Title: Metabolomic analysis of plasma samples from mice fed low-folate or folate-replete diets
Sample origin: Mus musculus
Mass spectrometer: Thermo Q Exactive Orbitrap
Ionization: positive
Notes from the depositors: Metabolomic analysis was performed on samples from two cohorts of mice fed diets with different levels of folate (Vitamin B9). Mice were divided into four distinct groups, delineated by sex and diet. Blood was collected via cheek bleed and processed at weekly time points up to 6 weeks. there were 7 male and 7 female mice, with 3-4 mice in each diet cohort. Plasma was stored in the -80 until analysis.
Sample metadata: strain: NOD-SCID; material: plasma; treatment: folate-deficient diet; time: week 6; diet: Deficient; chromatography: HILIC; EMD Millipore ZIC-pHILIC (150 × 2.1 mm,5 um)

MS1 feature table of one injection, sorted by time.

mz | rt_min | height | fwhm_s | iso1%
1091.659 | 27.60 | 1.6e5 | 1 | -
1090.458 | 27.60 | 1.0e5 | 3 | -
1046.550 | 27.61 | 1.0e5 | 3 | -
1012.367 | 27.61 | 1.5e5 | 2 | -
1091.908 | 27.61 | 1.2e5 | 5 | -
1093.293 | 27.61 | 1.2e5 | 2 | -
1089.911 | 27.61 | 9.2e4 | 4 | -
1042.352 | 27.62 | 1.0e5 | 3 | -
1072.431 | 27.62 | 9.1e4 | 2 | 65
1089.296 | 27.63 | 1.3e5 | 3 | -
1071.169 | 27.63 | 9.4e4 | 1 | -
1092.033 | 27.64 | 1.1e5 | 3 | -
1090.037 | 27.64 | 9.3e4 | 4 | -
1044.755 | 27.65 | 1.0e5 | 2 | -
1033.626 | 27.65 | 1.0e5 | 1 | -
1084.468 | 27.69 | 1.0e5 | 2 | -
1089.526 | 27.76 | 9.6e4 | 1 | -
